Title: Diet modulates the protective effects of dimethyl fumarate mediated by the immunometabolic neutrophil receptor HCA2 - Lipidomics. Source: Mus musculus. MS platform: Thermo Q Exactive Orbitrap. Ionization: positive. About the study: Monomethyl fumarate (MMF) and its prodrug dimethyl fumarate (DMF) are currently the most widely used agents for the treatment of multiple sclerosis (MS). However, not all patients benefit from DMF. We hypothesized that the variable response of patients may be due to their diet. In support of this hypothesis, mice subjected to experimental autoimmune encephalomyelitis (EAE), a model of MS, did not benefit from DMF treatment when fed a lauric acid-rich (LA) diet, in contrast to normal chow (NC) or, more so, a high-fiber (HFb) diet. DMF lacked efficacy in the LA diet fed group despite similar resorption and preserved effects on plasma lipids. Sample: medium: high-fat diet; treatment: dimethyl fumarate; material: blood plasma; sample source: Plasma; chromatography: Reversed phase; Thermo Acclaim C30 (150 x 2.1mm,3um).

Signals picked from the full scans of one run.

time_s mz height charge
1318 939.8308 2.9e6 1
1318 751.6356 2.1e6 -
1318 846.8269 1.8e6 -
1318 1254.1953 1.3e6 -
1318 968.8444 1.1e6 1
1318 872.8427 1.1e6 -
1318 745.7612 4.7e5 -
1318 493.4803 3.9e5 -
1321 908.8640 1.0e7 1
1321 965.8509 4.7e6 1
1321 1312.1902 4.2e6 1
1321 1911.7599 3.7e6 1
1321 1936.7653 3.3e6 1
1321 1314.2788 2.4e6 1
1321 992.8676 2.3e6 -
1321 1960.8425 2.3e6 -
1321 1964.7863 1.8e6 1
1321 1338.2034 1.7e6 -
1321 968.9017 1.6e6 1
1321 687.6045 1.3e6 -
1321 656.6343 1.2e6 -
1321 1266.2027 9.6e5 -
1321 930.8856 8.3e5 -
1321 663.6289 8.2e5 -
1321 1985.8415 8.1e5 -
1321 1915.7880 6.6e5 -
1321 1039.9455 6.4e5 -
1324 1012.9266 3.5e6 1
1324 1195.1264 3.5e6 -
1324 1286.1763 3.2e6 1
1324 834.8285 2.4e6 1
1324 886.8608 1.7e6 1
1324 1953.7973 9.9e5 -
1324 904.8702 9.9e5 1
1324 1340.2160 9.0e5 -
1324 561.5610 7.5e5 -
1324 1353.2253 6.7e5 -
1324 1297.1640 6.2e5 -
1324 947.8401 5.1e5 -
1324 891.8155 5.0e5 -
1324 1322.1750 5.0e5 -
1324 973.8576 4.2e5 -
1327 619.6036 6.5e6 1
1327 948.8964 4.8e6 1
1327 974.9123 4.5e6 1
1327 860.8444 3.1e6 1
1327 1000.9280 3.1e6 1
1327 922.8814 2.9e6 1
1327 645.6191 2.3e6 1
1327 971.9217 1.3e6 -
1327 865.8005 1.1e6 -
1327 979.8680 1.0e6 1
1327 808.8131 9.5e5 -
1327 953.8523 8.7e5 -
1327 927.8369 5.9e5 1
1330 593.5882 8.1e6 1
1330 892.8720 7.8e6 1
1330 918.8875 7.8e6 1
1330 944.9027 5.9e6 1
1330 897.8271 4.8e6 -
1330 923.8428 4.1e6 1
1330 866.8562 3.8e6 1
1330 949.8581 2.8e6 1
1330 975.8726 6.4e5 1
1330 927.8773 5.6e5 -
1330 901.8592 5.6e5 1
1330 823.5159 2.7e5 -
1330 575.5776 2.1e5 -
1330 829.8001 1.9e5 -
1333 871.8117 3.3e6 1
1333 848.8448 9.7e5 1
1333 1040.9605 8.8e5 -
1333 701.6220 8.4e5 1
1333 874.8606 8.2e5 -
1333 853.8016 5.5e5 -
1333 879.8166 4.2e5 -
1333 549.5623 2.4e5 -
1333 905.8344 2.3e5 -
1333 1045.9163 2.2e5 -
1336 936.8987 5.1e6 1
1336 1014.9452 4.7e6 1
1336 967.8696 3.0e6 1
1336 993.8847 2.7e6 1
1336 1354.2383 1.3e6 1
1336 1019.9008 1.3e6 1
1336 941.8546 1.2e6 1
1336 1066.9773 8.9e5 1
1336 1351.2920 7.5e5 1
1336 822.8295 4.8e5 1
1336 633.6174 4.1e5 -
1336 827.7847 2.4e5 -
1339 1980.8365 5.7e6 1
1339 670.6514 3.3e6 -
1339 1306.2443 3.1e6 -
1339 675.6068 1.9e6 1
1339 906.8880 9.1e5 1
1339 607.6038 7.6e5 1
1339 1979.8231 7.3e5 -
1339 932.9045 6.7e5 1
1339 880.8737 6.4e5 -
1339 1344.2471 6.0e5 -
1339 1348.1924 5.7e5 1
1339 911.8434 5.1e5 1
1339 885.8277 4.8e5 -
1339 996.9359 4.6e5 1
1339 1986.8705 4.6e5 -
1339 958.9198 4.5e5 1
1339 937.8589 2.6e5 -
1339 897.7790 2.3e5 -
1339 946.7903 2.2e5 1
1339 339.1554 1.9e5 -
1341 1263.1920 6.7e6 1
1341 976.9296 2.4e6 1
1341 1002.9456 1.6e6 1
1341 862.8619 1.6e6 1
1341 673.6519 1.2e6 1
1341 888.8781 1.1e6 1
1341 1028.9613 9.6e5 1
1341 1268.1467 9.1e5 1
1341 867.8178 6.9e5 1
1341 1054.9779 5.3e5 -
1341 893.8333 4.3e5 1
1341 929.8900 4.0e5 -
1341 998.9503 3.5e5 -
1341 589.5934 2.8e5 -
1341 915.8977 2.2e5 -
1341 946.8644 2.1e5 -
1341 1092.9922 1.9e5 -
1341 920.7784 1.9e5 1
1341 1994.8515 1.8e5 -
1344 946.9208 3.6e6 1
1344 647.6364 3.2e6 1
1344 972.9358 2.1e6 1
1344 950.9146 1.7e6 1
1344 951.8760 1.7e6 1
1344 1212.9964 8.6e5 1
1344 836.8466 8.2e5 1
1344 1080.9965 7.9e5 1
1344 981.8852 4.7e5 1
1344 563.5781 4.4e5 1
1344 841.8010 4.2e5 1
1344 1007.9014 4.0e5 1
1344 955.8693 3.7e5 1
1344 1085.9495 2.1e5 1
1344 1033.9166 2.1e5 -
1344 921.8612 1.9e5 -
1347 920.9055 4.3e6 1
1347 925.8606 3.3e6 1
1347 977.8911 8.9e5 1
1347 675.6669 5.8e5 1
1347 903.8807 3.4e5 -
1347 1120.0150 2.5e5 -
1349 621.6210 3.6e6 1
1349 894.8904 2.2e6 1
1349 899.8451 2.0e6 1
1349 1068.9956 1.2e6 1
1349 649.6515 1.0e6 1
1349 876.8787 3.6e5 1
1349 1073.9511 3.0e5 1
1349 902.8939 2.7e5 -
1352 990.9486 3.2e6 1
1352 1095.0122 2.4e6 1
1352 1016.9643 2.0e6 1
1352 1042.9802 1.6e6 1
1352 995.9039 9.1e5 1
1352 316.1887 4.8e5 1
1352 1047.9353 4.1e5 1
1352 850.8639 2.5e5 -
1352 960.9387 2.5e5 1
1352 881.8349 2.0e5 1
1353 965.9363 1.1e6 1
1353 1099.9677 6.9e5 1
1353 1021.9196 6.0e5 1
1353 969.8891 4.9e5 1
1355 939.8780 3.8e5 1
1355 934.9227 3.8e5 1
1355 1133.0282 1.8e5 1
1358 1331.2589 2.2e6 1
1358 1083.0136 7.6e5 1
1358 1336.2126 6.4e5 1
1358 1030.9799 4.5e5 1
1358 913.8630 3.1e5 1
1358 1087.9680 2.9e5 1
1358 908.9070 2.9e5 1
1358 635.6378 2.6e5 -
1358 1035.9359 1.9e5 1
1360 1056.9963 6.5e5 1
1360 979.9086 5.9e5 1
1360 1004.9641 5.6e5 1
1360 890.8961 3.5e5 1
1360 1121.0264 2.8e5 1
1360 1061.9516 2.2e5 1
1360 895.8519 2.0e5 1
1361 1109.0281 1.0e6 1
1361 974.9540 9.6e5 1
1361 978.9481 4.9e5 1
1361 1113.9831 3.3e5 1
1363 864.8803 3.0e5 1
1363 1000.9689 2.5e5 1
1363 869.8398 1.9e5 1
